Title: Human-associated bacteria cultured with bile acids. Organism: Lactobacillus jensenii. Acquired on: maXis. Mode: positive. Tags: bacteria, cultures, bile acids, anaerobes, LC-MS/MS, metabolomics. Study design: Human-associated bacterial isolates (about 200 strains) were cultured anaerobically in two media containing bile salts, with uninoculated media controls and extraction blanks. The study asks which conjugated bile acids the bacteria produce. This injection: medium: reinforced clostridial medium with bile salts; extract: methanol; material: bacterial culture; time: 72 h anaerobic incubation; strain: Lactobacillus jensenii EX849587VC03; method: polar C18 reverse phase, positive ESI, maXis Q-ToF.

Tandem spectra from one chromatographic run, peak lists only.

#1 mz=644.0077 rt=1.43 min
m/z (Th) = 120.0824, 129.1014, 157.1007, 175.1120, 233.1160, 244.1000, 244.1310, 330.1151, 333.0844, 341.1848, 373.1049, 405.0617, 430.2250, 457.2004, 485.2216, 486.2091, 487.2295, 506.9557, 612.2237, 640.3795, 641.3364, 644.0130
Relative intensity = 16, 25, 16, 20, 17, 19, 15, 16, 19, 21, 19, 16, 21, 18, 17, 18, 23, 17, 15, 15, 29, 100

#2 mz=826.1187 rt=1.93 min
m/z (Th) = 188.0700, 189.0731, 205.0987, 622.0286, 623.0331
Relative intensity = 33, 3, 12, 100, 12

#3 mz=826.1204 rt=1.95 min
m/z (Th) = 146.0617, 188.0705, 189.0737, 205.0961, 540.0121, 622.0287, 623.0322
Relative intensity = 4, 33, 4, 13, 3, 100, 16

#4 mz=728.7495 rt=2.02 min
m/z (Th) = 130.0513, 146.0599, 147.0750, 205.1026, 217.0842, 227.0654, 245.0752, 262.1060, 331.1659, 416.2414, 426.1612, 433.1638, 444.2429, 557.2273, 561.2199, 606.2314, 606.7226, 661.7475, 679.2696, 679.7698, 680.2634, 728.7388
Relative intensity = 26, 13, 39, 17, 11, 17, 29, 100, 22, 9, 10, 15, 11, 10, 11, 14, 14, 9, 17, 10, 15, 17

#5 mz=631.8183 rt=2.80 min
m/z (Th) = 86.0967, 116.0711, 183.1503, 213.0875, 230.1142, 231.1167, 233.1292, 233.1643, 252.1370, 261.1250, 313.1550, 337.2253, 338.2244, 341.1511, 343.1640, 353.1519, 365.2181, 371.1597, 376.1859, 399.2032, 609.3458, 615.2755
Relative intensity = 5, 5, 7, 10, 100, 11, 17, 5, 5, 19, 5, 16, 5, 9, 7, 6, 13, 14, 10, 8, 7, 5

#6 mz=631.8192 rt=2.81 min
m/z (Th) = 86.0969, 116.0714, 155.0848, 183.1484, 213.0878, 230.1142, 231.1162, 233.1266, 245.1300, 261.1241, 313.1526, 337.2263, 341.1474, 343.1647, 353.1521, 365.2177, 366.2223, 371.1633, 399.2021, 585.2764, 609.3362, 610.3419
Relative intensity = 4, 4, 4, 7, 10, 100, 12, 6, 5, 7, 4, 14, 8, 11, 5, 16, 6, 12, 10, 6, 12, 6

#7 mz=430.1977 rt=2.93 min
m/z (Th) = 84.0437, 98.0596, 110.0693, 183.1518, 255.1152, 261.1240, 262.1323, 304.1579, 310.1624, 311.1630, 316.1382, 330.1419, 358.1666, 366.1808, 371.6615, 380.6657, 381.1672, 381.6673, 407.1949, 407.6927, 423.1948, 430.1981
Relative intensity = 8, 4, 4, 5, 4, 7, 5, 4, 26, 4, 5, 18, 4, 5, 4, 100, 42, 11, 7, 4, 8, 24

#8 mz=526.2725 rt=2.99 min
m/z (Th) = 120.0799, 127.0866, 129.1016, 155.0828, 169.1328, 183.1504, 217.1359, 229.1544, 230.1576, 245.1248, 302.1457, 313.1502, 341.1497, 343.1661, 344.1671, 361.1754, 371.1568, 371.2108, 379.1885, 389.1705, 399.2003, 425.2139
Relative intensity = 17, 33, 16, 25, 14, 14, 23, 100, 14, 32, 17, 17, 37, 56, 15, 28, 40, 23, 19, 20, 35, 16

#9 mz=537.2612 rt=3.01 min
m/z (Th) = 87.1010, 150.0922, 159.0597, 180.1023, 182.1205, 189.0847, 216.1220, 235.1430, 245.1299, 262.1106, 280.1180, 313.1573, 320.2426, 325.6559, 342.1596, 361.1744, 370.0629, 376.6937, 463.8547, 495.2455, 513.2297, 537.2560
Relative intensity = 24, 68, 31, 26, 75, 31, 28, 38, 41, 28, 46, 100, 30, 28, 33, 39, 31, 26, 26, 25, 26, 48

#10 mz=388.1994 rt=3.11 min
m/z (Th) = 84.0435, 120.0830, 129.0688, 171.1493, 177.1005, 197.1291, 199.1441, 297.1425, 311.1300, 320.1423, 345.6669, 346.6754, 359.1739, 359.6714, 360.1567, 360.6665, 361.6628, 366.0998, 368.1732, 368.6724, 369.1700, 369.6841
Relative intensity = 10, 32, 10, 100, 12, 19, 16, 28, 15, 36, 23, 19, 14, 18, 15, 11, 41, 12, 12, 47, 45, 17

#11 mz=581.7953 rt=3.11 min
m/z (Th) = 120.0818, 171.1469, 229.1537, 245.1299, 396.2009, 396.7089, 410.2107, 433.1931, 433.6904, 454.2308, 473.7298, 482.7308, 501.2336, 509.2533, 523.2594, 523.7582, 532.2598, 532.7617, 533.2668, 535.2726, 573.2971, 581.7933
Relative intensity = 14, 24, 13, 10, 10, 12, 14, 21, 10, 9, 11, 22, 9, 15, 16, 13, 45, 25, 26, 8, 11, 100

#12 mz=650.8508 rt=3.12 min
m/z (Th) = 86.0966, 136.0736, 173.1258, 183.1487, 201.1243, 213.0892, 217.1330, 230.1146, 231.1148, 244.1279, 245.1309, 252.1335, 300.1910, 337.2253, 338.2275, 365.2161, 366.2192, 463.2528, 594.3291, 595.3293, 609.3414, 610.3461
Relative intensity = 6, 7, 8, 11, 26, 10, 6, 100, 14, 6, 5, 7, 17, 19, 6, 26, 7, 6, 16, 6, 10, 5

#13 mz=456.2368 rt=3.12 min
m/z (Th) = 86.0954, 136.0749, 137.0765, 154.1578, 155.0795, 217.1335, 227.1064, 235.1444, 236.1475, 237.1456, 263.1413, 286.1809, 292.1281, 302.1240, 320.1564, 325.1658, 383.2327, 397.1482, 406.2111, 407.2095, 439.1953, 440.1920
Relative intensity = 12, 100, 5, 5, 6, 9, 3, 30, 4, 5, 5, 5, 6, 5, 5, 6, 8, 5, 4, 5, 7, 6

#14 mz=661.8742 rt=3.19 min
m/z (Th) = 84.0462, 86.0966, 129.1061, 147.0798, 173.1250, 201.1255, 211.1414, 242.1187, 244.1308, 245.1123, 246.1237, 296.2061, 298.1783, 311.1715, 343.1814, 397.2437, 455.2668, 496.3153, 583.3257, 584.3362, 593.3550, 658.7515
Relative intensity = 15, 40, 18, 11, 14, 16, 15, 11, 24, 100, 22, 13, 14, 14, 14, 34, 27, 26, 16, 18, 11, 12

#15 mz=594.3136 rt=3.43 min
m/z (Th) = 84.0431, 86.0963, 87.1012, 101.0699, 102.0580, 120.0787, 155.0874, 157.1365, 244.1289, 245.1133, 246.1153, 297.1819, 342.1844, 355.1635, 358.2075, 409.2465, 455.2651, 457.2800, 472.2857, 473.2964, 555.3248, 583.3279
Relative intensity = 12, 20, 12, 19, 13, 15, 14, 13, 16, 100, 18, 11, 33, 19, 13, 20, 39, 11, 26, 12, 21, 36

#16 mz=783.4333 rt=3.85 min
m/z (Th) = 129.0663, 129.1003, 199.1101, 200.1369, 227.1039, 229.1208, 230.1201, 344.1826, 345.1801, 391.1858, 391.2318, 427.2356, 451.2057, 455.2609, 472.2460, 478.2802, 583.3214, 584.3280, 585.3467, 598.2298, 638.3645, 644.0054
Relative intensity = 17, 16, 21, 17, 38, 14, 29, 100, 18, 18, 17, 14, 23, 24, 14, 17, 28, 27, 15, 14, 19, 13

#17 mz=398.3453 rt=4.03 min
m/z (Th) = 99.9958, 116.9854, 118.8804, 133.9681, 134.1062, 149.0074, 173.9854, 193.9913, 194.9336, 216.9041, 246.9145, 250.9414, 265.1193, 268.1033, 291.8969, 297.0161, 315.8372, 330.1409, 332.9315, 361.9636, 373.9624, 398.3422
Relative intensity = 5, 5, 4, 4, 4, 4, 4, 4, 4, 6, 6, 4, 4, 5, 6, 4, 5, 6, 14, 4, 7, 100

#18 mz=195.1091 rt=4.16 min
m/z (Th) = 91.0540, 98.0601, 107.0485, 109.0646, 116.0016, 129.0296, 130.9970, 135.0045, 135.0443, 136.0462, 144.0408, 164.9805, 168.0298, 169.0361, 169.9480, 182.9580
Relative intensity = 9, 13, 33, 7, 6, 12, 9, 8, 100, 7, 9, 8, 6, 7, 5, 7

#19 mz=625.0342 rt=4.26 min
m/z (Th) = 413.9800, 455.9878, 475.9945, 477.9894, 540.0068, 558.0199, 622.0287, 623.0331
Relative intensity = 3, 3, 3, 5, 14, 3, 100, 16

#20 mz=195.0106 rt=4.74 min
m/z (Th) = 92.0616, 98.0618, 100.9919, 107.0493, 108.0511, 135.0430, 136.0505, 141.1417, 144.9313, 144.9575, 152.9425, 155.9751, 156.9582, 157.0224, 158.9654, 163.0362, 165.1044, 174.9891, 177.0171, 183.9458
Relative intensity = 6, 11, 8, 56, 13, 100, 8, 14, 5, 6, 7, 5, 5, 5, 4, 6, 5, 5, 5, 9

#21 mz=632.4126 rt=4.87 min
m/z (Th) = 355.2639, 356.2673, 357.2699, 373.2741, 374.2775, 431.2775, 447.2427, 465.2509, 466.2575, 483.2652
Relative intensity = 100, 28, 5, 22, 7, 9, 13, 23, 8, 4

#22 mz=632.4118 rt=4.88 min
m/z (Th) = 337.2539, 355.2639, 356.2684, 357.2701, 373.2738, 374.2796, 410.2586, 431.2781, 432.2801, 447.2415, 448.2459, 465.2529, 466.2557, 483.2614
Relative intensity = 4, 100, 26, 6, 19, 5, 3, 13, 4, 14, 3, 25, 8, 6

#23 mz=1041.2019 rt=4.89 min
m/z (Th) = 355.2625, 356.2670, 373.2730, 374.2766, 614.4029, 623.4075, 623.9041, 624.4074, 632.4116, 632.9141, 633.4186, 633.9163, 634.4114, 799.5681, 817.5804, 818.5852, 836.5523, 837.0510, 837.5601, 855.5319, 856.5374, 857.5400
Relative intensity = 29, 7, 51, 11, 4, 14, 9, 4, 100, 71, 29, 11, 4, 6, 21, 17, 9, 5, 5, 49, 22, 6

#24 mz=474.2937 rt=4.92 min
m/z (Th) = 87.1050, 123.1196, 185.1356, 189.1698, 193.1179, 355.2627, 356.2683, 377.2415, 417.2430, 419.2343, 429.2292, 431.2770, 432.2778, 433.2964, 437.2422, 447.2414, 448.2417, 449.2852, 450.2995, 456.2373, 465.2531, 466.2604
Relative intensity = 5, 5, 4, 5, 4, 83, 29, 4, 6, 4, 7, 100, 25, 5, 5, 53, 17, 6, 5, 5, 58, 14

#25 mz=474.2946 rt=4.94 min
m/z (Th) = 80.9495, 128.0704, 183.0282, 185.1320, 338.2569, 351.6679, 355.2646, 356.2613, 366.3766, 373.2810, 393.2506, 405.4874, 417.2417, 420.2258, 431.2793, 432.2792, 436.2532, 437.2457, 447.2452, 448.2419, 465.2546, 466.2531
Relative intensity = 6, 5, 4, 5, 5, 5, 77, 13, 4, 6, 5, 4, 6, 4, 100, 29, 7, 9, 33, 12, 61, 15

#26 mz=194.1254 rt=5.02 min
m/z (Th) = 77.0217, 107.0496, 109.0377, 112.9915, 123.0790, 131.0524, 135.0461, 137.0048, 137.0509, 145.8721, 159.0942, 163.0388, 169.0725, 187.0043, 188.0215, 191.0144, 192.1102, 194.1220
Relative intensity = 11, 100, 6, 8, 8, 10, 95, 7, 7, 4, 7, 8, 9, 5, 8, 7, 5, 19

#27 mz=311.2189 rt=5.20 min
m/z (Th) = 84.0308, 97.0643, 138.0918, 152.9878, 156.0784, 164.0379, 174.9106, 176.9294, 192.9139, 198.2178, 198.9955, 203.1390, 209.1186, 226.9547, 230.8994, 232.9323, 240.0141, 241.0112, 254.1348, 267.1517, 279.1238, 311.2226
Relative intensity = 8, 11, 12, 10, 12, 8, 11, 11, 8, 9, 9, 11, 12, 9, 9, 8, 8, 16, 8, 9, 12, 100

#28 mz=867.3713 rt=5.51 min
m/z (Th) = 84.0431, 86.0973, 226.9445, 247.9233, 262.9209, 290.9290, 437.2070, 453.1673, 454.1681, 455.1624, 477.2476, 506.2480, 508.5758, 550.8096, 551.7007, 559.0248, 616.2249, 620.7712, 638.7903, 744.4654, 800.9810, 858.9346
Relative intensity = 10, 11, 7, 9, 8, 8, 22, 100, 24, 20, 10, 11, 7, 8, 12, 8, 11, 7, 8, 9, 9, 9

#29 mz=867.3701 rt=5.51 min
m/z (Th) = 132.9865, 146.0353, 174.9151, 291.9539, 377.1375, 394.8320, 420.2550, 424.2362, 434.8933, 437.2000, 440.2051, 453.1687, 454.1764, 455.1733, 456.1674, 486.1503, 572.7725, 574.8154, 698.9104, 771.7140, 800.9691, 819.4384
Relative intensity = 4, 5, 4, 6, 4, 4, 5, 4, 6, 14, 4, 100, 20, 16, 4, 5, 4, 5, 4, 5, 4, 5

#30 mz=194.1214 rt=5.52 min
m/z (Th) = 79.0561, 95.0486, 106.0226, 107.0494, 108.0504, 116.9285, 121.0288, 135.0455, 136.0460, 148.1097, 181.0214, 184.9243, 194.1216
Relative intensity = 8, 7, 6, 74, 6, 6, 20, 100, 6, 7, 13, 8, 20
